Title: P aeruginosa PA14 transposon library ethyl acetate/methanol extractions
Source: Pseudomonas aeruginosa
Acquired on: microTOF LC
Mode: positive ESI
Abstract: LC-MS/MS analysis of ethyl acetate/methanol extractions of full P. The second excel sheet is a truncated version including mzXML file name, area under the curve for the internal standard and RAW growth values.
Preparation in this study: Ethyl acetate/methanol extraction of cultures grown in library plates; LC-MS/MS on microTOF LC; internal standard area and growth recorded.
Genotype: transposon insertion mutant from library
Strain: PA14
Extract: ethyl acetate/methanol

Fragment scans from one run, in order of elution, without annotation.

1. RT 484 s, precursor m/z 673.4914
Peak m/z;int
96.019;5
109.018;4
193.153;5
239.081;5
265.955;4
278.257;5
445.283;7
502.697;10
587.385;6
603.499;5
616.298;10
629.373;86
630.373;50
631.375;24
638.442;5
647.380;5
671.606;4
673.498;100

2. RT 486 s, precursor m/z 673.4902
Peak m/z;int
170.067;18
265.957;20
278.216;44
279.195;20
308.230;20
309.187;19
321.228;25
540.427;16
547.355;23
587.388;18
588.377;36
606.481;30
629.379;100
630.373;30
633.382;16
633.558;16
670.437;30
671.498;25

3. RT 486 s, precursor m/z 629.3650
Peak m/z;int
140.050;59
162.944;84
213.975;100
216.922;73
226.947;84
241.107;95
255.225;84
265.946;86
266.987;81
269.241;70
312.288;51
313.179;92
319.232;51
357.272;62
426.336;76
503.336;89
586.245;59
627.548;89

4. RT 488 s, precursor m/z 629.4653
Peak m/z;int
138.058;74
197.081;35
224.937;57
226.949;100
264.213;37
283.268;39
409.294;35
445.406;59
463.382;50
503.337;54
627.607;43

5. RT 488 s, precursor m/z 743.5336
Peak m/z;int
156.077;32
185.081;21
226.946;25
260.146;28
280.122;38
282.250;30
318.253;27
339.309;26
472.123;19
484.418;19
685.434;22
686.493;22
701.432;98
702.439;100
703.459;31
708.936;26

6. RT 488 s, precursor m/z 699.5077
Peak m/z;int
161.126;53
226.952;100
239.102;45
282.250;40
294.929;49
304.241;35
335.259;60
363.255;36
419.232;36
430.916;51
451.331;35
575.415;35
629.537;64
697.611;40

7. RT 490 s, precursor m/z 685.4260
Peak m/z;int
260.161;2
268.958;3
362.931;3
516.337;3
669.460;2
685.433;100

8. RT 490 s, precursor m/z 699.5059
Peak m/z;int
158.964;7
200.911;4
226.951;9
244.144;3
260.145;5
270.960;3
294.939;4
304.240;3
334.231;3
383.120;5
430.913;4
451.302;4
597.314;3
613.405;3
645.386;4
660.518;3
695.571;3
699.515;100

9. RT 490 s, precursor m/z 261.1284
Peak m/z;int
130.066;25
146.065;22
162.049;38
175.063;100
176.061;64
188.076;19
204.104;16

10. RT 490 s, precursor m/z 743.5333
Peak m/z;int
144.927;9
161.126;8
226.947;9
239.091;12
241.195;9
265.964;12
269.146;8
461.296;11
489.310;10
590.293;9
595.882;7
602.435;8
619.387;9
701.428;33
702.422;17
703.421;7
704.431;9
743.538;100

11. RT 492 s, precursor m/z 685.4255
Peak m/z;int
92.058;7
102.123;17
103.130;8
217.119;5
331.221;4
379.922;5
401.274;4
466.874;5
530.354;7
551.150;5
635.453;7
682.499;5
683.534;6
685.435;100

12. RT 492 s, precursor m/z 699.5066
Peak m/z;int
158.957;15
161.029;6
217.100;7
226.948;68
241.058;8
260.157;11
285.105;6
334.256;7
362.924;11
430.910;7
434.921;5
479.352;4
530.354;5
624.924;8
643.173;5
696.651;7
697.628;6
699.512;100

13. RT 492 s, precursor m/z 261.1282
Peak m/z;int
146.066;20
147.069;56
148.068;18
175.065;100
176.062;45
177.079;27
187.046;20
188.072;18
189.073;20
261.129;55

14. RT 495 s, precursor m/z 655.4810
Peak m/z;int
108.946;47
138.059;58
199.173;42
226.945;68
243.958;45
249.173;43
311.298;51
348.282;45
403.322;58
529.366;66
530.402;32
569.394;87
610.417;47
611.428;100
615.466;40
637.435;60
653.067;45
653.531;43

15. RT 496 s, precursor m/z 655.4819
Peak m/z;int
162.944;53
163.074;63
220.145;47
226.955;100
418.242;57
421.337;45
457.379;53
511.385;37
530.428;90
548.057;37
569.381;47
653.464;61

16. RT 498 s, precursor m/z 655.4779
Peak m/z;int
167.070;50
173.080;58
257.152;79
299.258;100
312.287;71
409.396;71
433.286;61
589.459;53

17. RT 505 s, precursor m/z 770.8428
Peak m/z;int
92.977;4
144.146;6
158.961;21
162.935;5
226.949;100
288.181;6
292.969;5
294.938;14
335.177;5
362.921;29
430.911;12
431.912;5
449.207;5
498.882;6
514.357;5
516.267;5
566.880;7
579.412;5

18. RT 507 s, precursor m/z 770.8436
Peak m/z;int
90.976;3
158.963;25
226.950;100
227.945;4
294.932;10
362.924;19
430.912;21
451.345;4
702.417;3

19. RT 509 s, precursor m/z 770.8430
Peak m/z;int
90.974;10
135.094;4
158.963;32
226.952;100
288.181;3
294.164;5
294.933;6
360.823;4
362.919;32
363.921;6
430.912;15
498.897;5
